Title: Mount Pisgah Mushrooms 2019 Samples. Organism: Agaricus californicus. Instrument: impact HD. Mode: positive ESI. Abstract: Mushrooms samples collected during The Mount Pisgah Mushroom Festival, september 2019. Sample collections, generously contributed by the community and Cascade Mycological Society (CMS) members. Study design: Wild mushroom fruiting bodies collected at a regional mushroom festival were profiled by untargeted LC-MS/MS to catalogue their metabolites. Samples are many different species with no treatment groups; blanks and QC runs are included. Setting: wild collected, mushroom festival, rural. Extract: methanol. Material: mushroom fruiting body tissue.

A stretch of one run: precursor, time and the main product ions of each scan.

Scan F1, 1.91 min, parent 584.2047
{147.0346, 210} / {149.0494, 104} / {177.0108, 165} / {181.0269, 86} / {199.0529, 68} / {231.0271, 201} / {254.0506, 78} / {308.0664, 77} / {325.0890, 999} / {326.0921, 123} / {327.0874, 105} / {391.1000, 87} / {436.1266, 70} / {437.1483, 193} / {454.1346, 232} / {455.1424, 63} / {558.0114, 96} / {566.1889, 177}

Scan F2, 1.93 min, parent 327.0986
{93.0039, 121} / {107.0087, 272} / {108.0167, 312} / {111.0166, 139} / {121.0132, 999} / {122.0163, 64} / {327.0981, 198}

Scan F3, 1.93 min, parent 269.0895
{65.0046, 112} / {79.0107, 64} / {84.9972, 230} / {93.0038, 172} / {107.0086, 478} / {107.0323, 52} / {108.0164, 274} / {111.0174, 184} / {121.0133, 999} / {122.0160, 93} / {136.0371, 84} / {163.0284, 174} / {179.0256, 46} / {189.0096, 88} / {207.0218, 137} / {221.0389, 45} / {267.1569, 67} / {269.0886, 118}

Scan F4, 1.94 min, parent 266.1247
{84.9974, 999} / {93.0042, 146} / {105.0061, 292} / {107.0085, 410} / {108.0159, 207} / {111.0174, 124} / {120.0548, 112} / {121.0135, 588} / {136.0373, 119} / {144.0776, 89} / {163.0273, 225} / {175.0326, 70} / {189.0122, 154} / {207.0216, 252} / {207.0468, 219} / {218.1003, 59} / {221.0412, 119} / {266.1223, 151}

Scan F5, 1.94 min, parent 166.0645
{77.0074, 41} / {79.0222, 45} / {84.9292, 180} / {92.0206, 47} / {93.0272, 471} / {95.0197, 43} / {103.0254, 236} / {118.0379, 133} / {120.0544, 999} / {121.0568, 86}

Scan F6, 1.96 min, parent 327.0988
{93.0043, 122} / {107.0085, 243} / {108.0160, 322} / {111.0168, 180} / {121.0134, 999} / {122.0172, 71} / {327.0979, 190}

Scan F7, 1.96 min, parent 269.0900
{65.0055, 85} / {84.9973, 119} / {86.0008, 49} / {93.0036, 156} / {105.0159, 93} / {107.0088, 578} / {107.0312, 59} / {108.0164, 327} / {109.0178, 48} / {111.0159, 163} / {121.0131, 999} / {132.0561, 58} / {136.0367, 112} / {163.0275, 178} / {189.0096, 151} / {207.0214, 170} / {267.1559, 47} / {269.0897, 96}

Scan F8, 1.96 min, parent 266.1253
{84.9976, 999} / {93.0043, 121} / {105.0056, 362} / {107.0085, 191} / {107.0327, 69} / {108.0166, 231} / {111.0157, 127} / {120.0541, 107} / {121.0133, 585} / {132.0553, 81} / {136.0378, 81} / {144.0775, 107} / {163.0283, 179} / {189.0096, 147} / {207.0235, 151} / {207.0467, 139} / {221.0379, 62} / {266.1242, 87}

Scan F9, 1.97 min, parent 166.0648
{77.0066, 70} / {84.9290, 103} / {91.0242, 44} / {92.0194, 48} / {93.0278, 534} / {94.0320, 43} / {95.0200, 47} / {103.0263, 148} / {105.0158, 50} / {118.0382, 160} / {119.0470, 46} / {120.0546, 999} / {121.0589, 96}

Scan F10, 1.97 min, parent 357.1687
{70.0324, 115} / {76.0057, 87} / {84.0135, 137} / {86.0648, 382} / {121.0133, 179} / {130.0237, 95} / {133.0358, 453} / {185.0813, 119} / {191.0851, 156} / {197.1098, 999} / {198.1130, 138} / {221.0198, 101} / {225.1055, 383} / {227.1245, 90} / {228.0710, 759} / {229.0681, 201} / {355.1472, 100} / {355.2373, 103}

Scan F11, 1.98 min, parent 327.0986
{93.0039, 137} / {107.0086, 282} / {108.0163, 293} / {111.0166, 156} / {121.0132, 999} / {122.0167, 73} / {327.0984, 183}

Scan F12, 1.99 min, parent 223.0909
{104.0208, 67} / {117.0310, 49} / {130.0246, 110} / {132.0556, 252} / {160.0536, 999} / {161.0567, 95} / {206.0625, 107}

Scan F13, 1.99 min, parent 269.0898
{65.0051, 82} / {79.0099, 88} / {84.9972, 169} / {93.0036, 148} / {107.0085, 734} / {108.0164, 355} / {111.0169, 177} / {121.0130, 999} / {122.0165, 75} / {134.0349, 45} / {136.0370, 68} / {163.0283, 249} / {175.0294, 45} / {179.0254, 72} / {189.0108, 122} / {207.0208, 173} / {221.0378, 50} / {269.0893, 105}

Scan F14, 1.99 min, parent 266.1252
{84.9973, 999} / {93.0038, 92} / {105.0059, 365} / {107.0086, 334} / {107.0323, 90} / {108.0170, 199} / {111.0165, 140} / {120.0535, 100} / {121.0132, 571} / {136.0345, 49} / {144.0778, 111} / {160.0526, 51} / {163.0275, 240} / {179.0245, 58} / {189.0093, 135} / {207.0212, 230} / {207.0475, 93} / {221.0387, 80}

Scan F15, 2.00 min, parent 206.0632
{91.0241, 59} / {104.0212, 210} / {105.0157, 48} / {105.0408, 60} / {115.0282, 70} / {117.0300, 139} / {118.0375, 136} / {132.0196, 51} / {132.0560, 406} / {142.0400, 53} / {143.0460, 43} / {144.0578, 93} / {160.0538, 999} / {161.0583, 102} / {188.0594, 61} / {190.1012, 44} / {206.0610, 101}

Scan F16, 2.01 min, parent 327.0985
{93.0039, 136} / {107.0087, 266} / {108.0165, 293} / {111.0162, 152} / {121.0133, 999} / {122.0168, 72} / {327.0976, 213}

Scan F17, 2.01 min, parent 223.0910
{104.0211, 87} / {117.0300, 42} / {130.0246, 100} / {132.0555, 248} / {160.0534, 999} / {161.0571, 85} / {206.0629, 85}

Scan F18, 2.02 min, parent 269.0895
{65.0050, 64} / {84.9975, 215} / {86.0012, 70} / {93.0036, 113} / {107.0087, 642} / {107.0322, 117} / {108.0156, 430} / {111.0169, 187} / {121.0132, 999} / {122.0167, 73} / {136.0381, 101} / {163.0287, 250} / {175.0278, 46} / {179.0247, 53} / {189.0101, 128} / {207.0217, 205} / {221.0379, 57} / {269.0899, 188}

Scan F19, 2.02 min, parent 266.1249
{84.9976, 999} / {93.0032, 138} / {105.0061, 215} / {107.0087, 349} / {108.0170, 186} / {111.0168, 93} / {120.0546, 100} / {121.0135, 598} / {136.0376, 55} / {144.0783, 98} / {163.0283, 275} / {179.0248, 49} / {189.0090, 114} / {207.0222, 193} / {207.0464, 117} / {221.0392, 52} / {247.1290, 60} / {266.1226, 115}

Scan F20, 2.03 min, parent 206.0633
{104.0210, 266} / {105.0241, 44} / {105.0413, 44} / {115.0250, 45} / {117.0316, 120} / {118.0384, 112} / {132.0554, 383} / {133.0586, 44} / {142.0422, 62} / {146.0357, 87} / {160.0540, 999} / {161.0577, 117} / {178.0641, 42} / {188.0611, 61} / {206.0628, 64}

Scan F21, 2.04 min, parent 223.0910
{104.0212, 105} / {130.0242, 130} / {132.0557, 286} / {160.0535, 999} / {161.0565, 103} / {206.0632, 94}

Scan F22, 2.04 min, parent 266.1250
{84.9975, 999} / {93.0032, 62} / {105.0055, 270} / {107.0086, 401} / {107.0340, 61} / {108.0165, 208} / {111.0160, 99} / {120.0544, 109} / {121.0134, 543} / {123.0179, 61} / {136.0368, 62} / {144.0777, 79} / {163.0291, 192} / {189.0104, 96} / {207.0220, 154} / {207.0458, 130} / {247.1319, 56} / {266.1214, 114}

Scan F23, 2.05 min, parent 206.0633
{77.0072, 42} / {93.0292, 50} / {104.0214, 227} / {105.0421, 58} / {115.0271, 55} / {117.0311, 105} / {118.0379, 101} / {132.0210, 43} / {132.0558, 502} / {133.0581, 43} / {144.0565, 52} / {146.0392, 61} / {160.0537, 999} / {161.0566, 64} / {164.0373, 62} / {178.0662, 53} / {188.0627, 55} / {206.0626, 105}

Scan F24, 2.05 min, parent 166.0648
{84.9289, 144} / {91.0237, 90} / {93.0267, 376} / {103.0252, 141} / {105.0165, 53} / {118.0387, 95} / {119.0461, 65} / {120.0543, 999} / {121.0569, 131}

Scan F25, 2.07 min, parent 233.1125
{103.0255, 55} / {160.0900, 137} / {170.0751, 232} / {187.1032, 999} / {188.1060, 121} / {233.1123, 208}

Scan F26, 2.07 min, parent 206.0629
{104.0208, 195} / {115.0286, 56} / {117.0297, 105} / {118.0386, 105} / {132.0554, 480} / {142.0409, 73} / {144.0583, 43} / {146.0370, 71} / {160.0536, 999} / {161.0562, 103} / {188.0600, 51} / {206.0618, 96}

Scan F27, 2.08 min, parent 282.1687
{110.0432, 142} / {120.0542, 65} / {165.0819, 55} / {207.0211, 43} / {209.1473, 53} / {221.1488, 80} / {236.1598, 999} / {237.1608, 156} / {254.0784, 44} / {282.1678, 110}

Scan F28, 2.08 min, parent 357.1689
{76.0083, 103} / {84.0126, 245} / {84.0495, 137} / {86.0655, 642} / {116.0428, 138} / {121.0127, 141} / {133.0355, 670} / {136.0521, 90} / {146.0363, 128} / {175.0661, 127} / {191.0853, 130} / {197.1098, 992} / {198.1125, 139} / {211.0438, 101} / {225.1061, 415} / {228.0710, 999} / {229.0563, 200} / {355.2331, 103}

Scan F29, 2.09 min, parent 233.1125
{103.0254, 71} / {160.0900, 132} / {170.0752, 209} / {187.1032, 999} / {188.1063, 139} / {233.1124, 193}

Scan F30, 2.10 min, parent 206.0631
{84.9992, 41} / {91.0237, 49} / {104.0214, 103} / {105.0419, 60} / {106.0356, 41} / {117.0302, 89} / {118.0369, 41} / {132.0553, 350} / {142.0435, 56} / {144.0559, 45} / {147.0319, 53} / {160.0537, 999} / {161.0555, 79} / {178.0649, 50} / {188.0625, 84} / {206.0639, 98}

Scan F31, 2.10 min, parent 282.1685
{110.0435, 85} / {120.0538, 43} / {165.0809, 48} / {209.1473, 47} / {221.1479, 66} / {236.1596, 999} / {237.1607, 137} / {282.1688, 136}

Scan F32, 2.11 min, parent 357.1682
{84.0123, 107} / {84.9971, 120} / {86.0651, 427} / {116.0434, 101} / {130.0395, 68} / {133.0364, 322} / {136.0615, 76} / {168.0558, 63} / {175.0705, 66} / {197.1089, 623} / {198.1135, 83} / {209.1168, 67} / {211.0496, 68} / {225.1059, 236} / {228.0710, 999} / {228.1304, 70} / {229.0565, 172} / {355.2335, 106}

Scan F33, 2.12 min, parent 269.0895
{65.0046, 93} / {79.0092, 46} / {84.9976, 66} / {93.0032, 140} / {107.0084, 621} / {108.0162, 344} / {111.0169, 205} / {121.0133, 999} / {122.0164, 93} / {269.0894, 94}

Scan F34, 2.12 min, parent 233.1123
{103.0254, 54} / {160.0899, 118} / {170.0751, 205} / {187.1032, 999} / {188.1067, 124} / {233.1124, 184}

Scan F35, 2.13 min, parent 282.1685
{110.0432, 110} / {209.1461, 43} / {221.1474, 85} / {236.1599, 999} / {237.1621, 142} / {282.1676, 111}

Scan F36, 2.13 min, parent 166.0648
{84.9283, 69} / {91.0235, 53} / {93.0269, 462} / {94.0319, 74} / {103.0256, 135} / {105.0160, 59} / {118.0379, 126} / {120.0542, 999} / {121.0572, 51}

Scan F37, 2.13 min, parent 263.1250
{70.0321, 72} / {84.9978, 999} / {103.0257, 55} / {105.0059, 241} / {108.0160, 45} / {109.0241, 60} / {116.0442, 78} / {120.0545, 621} / {121.0116, 42} / {121.0580, 67} / {123.0184, 51} / {143.0575, 43} / {144.0786, 73} / {163.0908, 91} / {202.0793, 144} / {207.0464, 114} / {219.1336, 48} / {247.1307, 142}

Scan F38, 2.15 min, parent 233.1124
{103.0257, 59} / {160.0898, 145} / {170.0753, 228} / {187.1032, 999} / {188.1068, 128} / {233.1122, 209}

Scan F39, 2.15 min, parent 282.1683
{110.0434, 117} / {165.0802, 46} / {209.1463, 46} / {221.1487, 85} / {236.1598, 999} / {237.1616, 151} / {282.1677, 114}

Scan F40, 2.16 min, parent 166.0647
{77.0063, 45} / {84.9291, 84} / {91.0246, 95} / {92.0188, 53} / {93.0274, 420} / {94.0332, 109} / {103.0255, 269} / {105.0145, 56} / {118.0385, 99} / {119.0471, 50} / {120.0542, 999} / {121.0579, 97} / {149.0067, 53}

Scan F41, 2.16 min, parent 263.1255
{70.0324, 42} / {84.9975, 999} / {103.0257, 85} / {105.0054, 247} / {108.0166, 77} / {116.0439, 183} / {120.0544, 689} / {121.0140, 48} / {121.0581, 66} / {123.0197, 43} / {143.0560, 57} / {144.0778, 98} / {162.0450, 41} / {202.0794, 49} / {207.0472, 81}

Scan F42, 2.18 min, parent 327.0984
{65.0051, 43} / {93.0039, 133} / {107.0083, 287} / {108.0159, 296} / {111.0167, 168} / {121.0132, 999} / {122.0160, 69} / {327.0981, 248}

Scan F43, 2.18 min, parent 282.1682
{110.0436, 126} / {120.0534, 43} / {165.0795, 65} / {209.1475, 50} / {221.1478, 75} / {236.1597, 999} / {237.1617, 164} / {282.1673, 107}

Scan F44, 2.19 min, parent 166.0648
{77.0072, 60} / {84.9278, 77} / {93.0274, 442} / {94.0333, 46} / {103.0262, 159} / {105.0175, 67} / {118.0386, 130} / {119.0458, 47} / {120.0544, 999} / {121.0574, 109}

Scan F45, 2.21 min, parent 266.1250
{65.0047, 85} / {79.0096, 64} / {84.9976, 382} / {93.0038, 164} / {105.0051, 89} / {107.0086, 633} / {108.0164, 343} / {111.0165, 209} / {121.0133, 999} / {207.0470, 62}

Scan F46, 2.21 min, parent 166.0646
{84.9280, 54} / {91.0242, 44} / {92.0187, 49} / {93.0277, 500} / {103.0259, 110} / {105.0166, 52} / {118.0385, 127} / {120.0541, 999} / {121.0581, 93}

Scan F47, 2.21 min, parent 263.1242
{70.0322, 54} / {84.9973, 999} / {103.0254, 56} / {105.0051, 252} / {108.0164, 40} / {116.0440, 127} / {120.0545, 541} / {121.0129, 60} / {121.0580, 52} / {123.0185, 42} / {143.0564, 43} / {144.0775, 93} / {207.0461, 99}

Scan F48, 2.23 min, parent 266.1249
{65.0047, 102} / {79.0097, 50} / {84.9975, 814} / {93.0036, 181} / {105.0053, 249} / {107.0084, 642} / {108.0165, 356} / {111.0164, 202} / {121.0133, 999} / {144.0786, 83} / {207.0467, 117} / {266.1248, 67}

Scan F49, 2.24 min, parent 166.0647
{77.0064, 52} / {84.9286, 53} / {91.0243, 63} / {93.0274, 548} / {94.0314, 58} / {103.0262, 142} / {105.0149, 43} / {118.0377, 68} / {119.0460, 53} / {120.0542, 999} / {121.0579, 85}

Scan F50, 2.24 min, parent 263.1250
{84.9975, 999} / {105.0052, 280} / {116.0435, 100} / {120.0544, 413} / {121.0130, 47} / {121.0574, 50} / {123.0182, 48} / {144.0785, 96} / {207.0466, 124}

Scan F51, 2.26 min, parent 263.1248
{84.9974, 999} / {103.0256, 47} / {105.0056, 287} / {116.0437, 101} / {120.0543, 395} / {123.0183, 48} / {144.0787, 86} / {207.0467, 95}

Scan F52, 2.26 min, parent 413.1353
{120.0390, 51} / {136.0371, 999} / {137.0388, 58} / {162.0191, 667} / {163.0223, 57} / {281.0865, 300}

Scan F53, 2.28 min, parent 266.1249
{84.9975, 999} / {86.0008, 58} / {93.0037, 62} / {105.0054, 242} / {107.0083, 189} / {108.0167, 94} / {111.0166, 78} / {120.0546, 50} / {121.0133, 338} / {123.0177, 42} / {144.0782, 69} / {207.0470, 103} / {266.1238, 68}

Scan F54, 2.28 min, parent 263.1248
{70.0319, 73} / {84.9975, 812} / {103.0258, 102} / {105.0052, 224} / {116.0438, 237} / {120.0543, 999} / {121.0579, 73} / {144.0792, 67} / {162.0440, 86} / {207.0463, 94}

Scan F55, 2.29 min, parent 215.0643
{115.0261, 44} / {119.0212, 87} / {130.0375, 22} / {142.0405, 63} / {143.0491, 82} / {144.0570, 223} / {154.0413, 36} / {155.0393, 28} / {170.0387, 391} / {171.0424, 50} / {172.0549, 282} / {173.0565, 65} / {187.0670, 96} / {188.0512, 315} / {189.0557, 50} / {197.0547, 30} / {198.0365, 22} / {215.0641, 999}

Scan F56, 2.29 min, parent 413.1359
{84.0123, 127} / {86.0668, 329} / {110.0427, 272} / {116.0430, 422} / {129.0771, 180} / {136.0380, 999} / {141.0411, 152} / {156.0547, 275} / {158.0723, 162} / {159.0556, 170} / {162.0186, 802} / {166.0513, 149} / {169.0376, 186} / {185.0759, 149} / {186.0669, 245} / {187.0748, 152} / {281.0840, 277} / {311.0725, 223}

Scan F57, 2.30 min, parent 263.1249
{70.0322, 84} / {84.9977, 287} / {103.0260, 119} / {105.0062, 55} / {116.0438, 242} / {120.0541, 999} / {121.0584, 89}

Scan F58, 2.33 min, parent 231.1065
{83.0292, 75} / {103.0262, 158} / {107.0211, 119} / {108.0166, 554} / {120.0187, 145} / {121.0135, 140} / {146.0376, 85} / {160.0897, 121} / {170.0756, 207} / {173.0497, 123} / {174.0480, 74} / {187.1036, 746} / {188.0644, 77} / {188.1068, 78} / {214.0798, 999} / {215.0857, 89} / {229.1170, 148} / {231.1044, 142}

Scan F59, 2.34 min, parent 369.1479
{70.0317, 676} / {84.0506, 107} / {86.0654, 176} / {108.0170, 108} / {114.0271, 109} / {116.0433, 999} / {127.0065, 164} / {129.0773, 178} / {149.0477, 111} / {152.0487, 100} / {170.0401, 127} / {251.1059, 104} / {254.0777, 225} / {255.0819, 94} / {269.1188, 101} / {324.1813, 130} / {328.1939, 130} / {369.1424, 97}

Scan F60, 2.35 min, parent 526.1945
{130.0241, 206} / {136.0509, 215} / {137.0173, 122} / {154.0457, 82} / {161.9997, 305} / {172.0583, 110} / {179.0284, 445} / {201.0836, 175} / {219.0959, 448} / {233.0424, 168} / {240.0541, 164} / {257.0814, 125} / {275.0927, 999} / {276.0954, 148} / {308.0802, 309} / {329.1063, 192} / {404.1421, 176} / {415.1870, 80}

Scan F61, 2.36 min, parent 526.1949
{130.0247, 181} / {136.0509, 250} / {137.0176, 121} / {162.0005, 300} / {172.0583, 119} / {179.0282, 445} / {200.0556, 78} / {201.0834, 143} / {219.0960, 404} / {220.0991, 91} / {233.0428, 136} / {240.0533, 184} / {257.0815, 103} / {275.0928, 999} / {276.0955, 156} / {308.0797, 268} / {329.1067, 142} / {404.1419, 158}

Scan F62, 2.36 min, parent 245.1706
{69.0359, 51} / {70.0321, 56} / {84.0127, 146} / {84.0499, 80} / {84.9973, 173} / {86.0656, 409} / {95.0564, 46} / {108.0180, 108} / {144.0217, 46} / {147.0298, 52} / {160.0588, 62} / {161.0494, 305} / {187.0689, 49} / {188.0627, 999} / {189.0664, 101} / {202.0801, 113} / {217.1149, 77} / {230.0797, 234}

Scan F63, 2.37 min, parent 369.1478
{70.0322, 686} / {84.0500, 162} / {86.0658, 150} / {108.0172, 160} / {110.0430, 230} / {116.0435, 999} / {117.0467, 133} / {120.0554, 139} / {121.0128, 264} / {129.0756, 211} / {136.0491, 117} / {170.0397, 100} / {185.0772, 131} / {254.0782, 227} / {266.0482, 107} / {268.0995, 96} / {311.1040, 132} / {367.1803, 117}

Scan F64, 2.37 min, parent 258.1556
{84.0131, 93} / {84.0500, 221} / {84.9976, 999} / {86.0664, 186} / {104.0773, 117} / {110.0438, 98} / {120.0543, 92} / {124.0152, 94} / {124.9747, 177} / {171.0413, 95} / {171.0612, 120} / {177.0477, 109} / {184.0539, 154} / {195.0618, 117} / {199.0761, 140} / {200.0763, 234} / {213.0841, 288} / {258.1541, 156}

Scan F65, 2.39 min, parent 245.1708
{84.0139, 157} / {84.0490, 86} / {84.9980, 173} / {86.0659, 999} / {99.0154, 67} / {120.0545, 69} / {144.0227, 115} / {146.0353, 101} / {147.0316, 183} / {161.0466, 82} / {166.0652, 75} / {185.0869, 77} / {188.0623, 284} / {201.0838, 68} / {202.0790, 245} / {217.1164, 152} / {230.0849, 732} / {231.0908, 77}

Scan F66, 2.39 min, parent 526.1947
{86.0649, 237} / {110.0433, 362} / {116.0432, 504} / {129.0767, 291} / {130.0253, 426} / {136.0507, 342} / {162.0002, 296} / {172.0587, 240} / {179.0282, 719} / {183.0288, 190} / {185.0746, 210} / {201.0843, 203} / {213.1051, 352} / {219.0966, 509} / {233.0445, 197} / {275.0924, 999} / {308.0808, 274} / {329.1070, 300}

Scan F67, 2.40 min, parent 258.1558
{70.0323, 88} / {84.0506, 148} / {84.9979, 999} / {86.0649, 129} / {97.0360, 179} / {100.0088, 98} / {124.9733, 124} / {129.0779, 128} / {144.0796, 90} / {171.0589, 133} / {177.0502, 109} / {184.0540, 111} / {199.0756, 195} / {200.0721, 117} / {202.0805, 172} / {212.0940, 95} / {213.0849, 244} / {258.1528, 99}

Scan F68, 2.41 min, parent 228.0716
{81.0024, 48} / {94.0104, 240} / {98.0311, 28} / {107.0216, 56} / {108.0164, 378} / {109.0216, 36} / {118.0383, 35} / {120.0186, 24} / {121.0242, 65} / {135.0305, 72} / {145.0516, 46} / {146.0365, 166} / {155.0376, 25} / {156.0233, 35} / {173.0503, 73} / {174.0461, 35} / {201.0591, 33} / {228.0716, 999}

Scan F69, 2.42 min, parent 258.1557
{84.0499, 188} / {84.9977, 999} / {85.9954, 130} / {86.0662, 166} / {97.0357, 226} / {100.0104, 134} / {115.0484, 132} / {124.9735, 152} / {128.0085, 178} / {129.0775, 153} / {171.0349, 113} / {174.0453, 121} / {177.0477, 128} / {195.0625, 119} / {199.0766, 173} / {213.0863, 212} / {256.1018, 127} / {258.1546, 123}

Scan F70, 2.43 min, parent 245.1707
{84.0143, 303} / {84.0494, 151} / {84.9974, 280} / {86.0658, 999} / {105.0419, 201} / {109.9961, 295} / {120.0545, 135} / {134.0723, 142} / {147.0318, 362} / {150.1038, 143} / {160.0894, 629} / {161.0488, 215} / {166.0643, 161} / {178.1025, 256} / {188.0612, 631} / {200.0976, 139} / {202.0793, 603} / {230.0770, 894}

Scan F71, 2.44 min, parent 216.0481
{115.0265, 19} / {119.0225, 63} / {140.0083, 15} / {142.0415, 45} / {143.0489, 66} / {144.0569, 110} / {145.0610, 16} / {154.0430, 23} / {155.0385, 24} / {160.0541, 16} / {170.0388, 174} / {171.0435, 27} / {172.0541, 135} / {174.0430, 15} / {188.0510, 248} / {189.0549, 22} / {198.0356, 20} / {216.0480, 999}

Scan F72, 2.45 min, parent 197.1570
{70.0319, 999} / {71.0361, 42} / {79.0222, 53} / {108.0179, 47} / {112.0608, 95} / {121.0040, 46} / {135.0315, 171} / {137.0461, 49}

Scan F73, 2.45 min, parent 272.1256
{85.0453, 500} / {97.0464, 218} / {118.0385, 316} / {130.0400, 317} / {142.0407, 170} / {143.0573, 322} / {144.0569, 227} / {146.0365, 999} / {147.0402, 143} / {170.0392, 499} / {176.0610, 295} / {188.0513, 777} / {189.0545, 117} / {209.0894, 280} / {226.1176, 227} / {226.1451, 150} / {270.1747, 451} / {272.1251, 482}

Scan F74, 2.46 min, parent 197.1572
{70.0319, 999} / {112.0599, 75} / {121.0016, 44} / {135.0307, 141} / {154.1366, 41}
